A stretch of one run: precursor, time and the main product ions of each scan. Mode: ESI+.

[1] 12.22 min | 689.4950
strong (>30%): 689.4991 577.3727 449.2967
medium (5-30%): 687.5177 465.2504 578.3845 353.1240 686.6652 450.3034 466.2479 578.3724 403.2492 151.1566 684.4902 686.4424 580.3951 685.5273 467.2464

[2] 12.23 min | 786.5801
strong (>30%): 786.5840 784.5741 235.0969 678.4483 565.3018
medium (5-30%): 122.0974 677.4192 279.0890 729.5320 128.1101 673.4471 353.1619 617.4012 505.2861 674.4600 730.5431 784.6763 506.2812 675.4681 518.3596 560.3236 595.4197

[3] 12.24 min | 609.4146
strong (>30%): 609.4192
weak (<5%): 441.2303 606.4351 321.3036 369.2090 252.2621 271.9213 563.5425 313.1848 135.1211 282.2997 149.1229 599.2664 442.2350 163.1530 320.2979 607.4302 209.1571 289.2887

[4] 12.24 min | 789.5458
strong (>30%): 789.5521
medium (5-30%): 786.5866 677.4256 678.4366 787.5867 279.0894 785.5635
weak (<5%): 565.3047 675.4597 207.1030 505.2865 786.0557 729.5228 280.0901 548.3911 618.4113 674.4543 731.5341 235.1010 347.2284 617.4057 184.0738

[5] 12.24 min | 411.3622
strong (>30%): 411.3648
medium (5-30%): 149.1354 135.1227 301.1530 157.1043
weak (<5%): 107.0593 409.2558 145.0988 369.3592 133.1062 185.1315 253.1939 147.1147

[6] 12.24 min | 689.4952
strong (>30%): 689.4984
medium (5-30%): 577.3737 449.2992 578.3718 450.2982 687.5119 687.4591 580.3812
weak (<5%): 686.4352 686.3500 419.2997 465.2501 447.2466 140.0682 503.2927 686.6548 675.5234 467.2675 674.4875 676.5201 432.2911 521.3099

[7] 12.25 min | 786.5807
strong (>30%): 786.5866 677.4286
medium (5-30%): 279.0868 678.4278 235.0968 617.4109 674.4587 505.2780 297.0978 207.1017 261.0707 784.5731 562.3318 675.4624 609.4236 672.4364 390.2883 730.5502 621.3660 251.0936 280.0904 561.3348

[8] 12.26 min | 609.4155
strong (>30%): 609.4153
weak (<5%): 441.2282 369.2048 442.2305 606.4132 607.4286 109.0997 266.2823 607.5496 123.1144

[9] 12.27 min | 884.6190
strong (>30%): 884.6197
medium (5-30%): 374.1607 328.1526 882.6506 122.0990 824.5971 392.1690 712.4755 302.1743 356.1492 383.2655 413.2773 772.4913
weak (<5%): 116.1047 284.1687 375.1610 333.0957 448.2254 346.1631 880.7575 882.6006

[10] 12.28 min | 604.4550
strong (>30%): 601.4645 602.5818 324.3268 143.0178 164.9212 369.2046 575.4565 239.1992 306.3144 602.4286
medium (5-30%): 325.3231 142.9342 334.3360 441.2148

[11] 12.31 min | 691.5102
strong (>30%): 691.5117
medium (5-30%): 689.4973 579.3840 580.3929 467.2628 577.3755
weak (<5%): 449.2979 578.3726 465.2408 466.2596 468.2589 337.1339 688.5203 280.1844 305.1641 581.3839 662.6204 522.3068 583.3937 353.1947 505.3142 99.0442

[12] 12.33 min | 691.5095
strong (>30%): 691.5068 689.4930
medium (5-30%): 579.3798 577.3628 580.3854 581.3885
weak (<5%): 467.2566 465.2438 578.3720 184.0731 468.2828 466.2381 393.1914 257.8339 219.7942 336.3345 352.3089 520.5360 113.0436 689.6006 635.4512 305.1683

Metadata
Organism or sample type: Tunicata
MS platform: Bruker Maxis qTOF
Preparation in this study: Tunicate extracts analysed on a Bruker Maxis qTOF mass spectrometer.
Run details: method: Bruker Maxis qTOF; setting: South Africa marine collection; material: tunicate extract
Dataset: South African Tunicate Collection
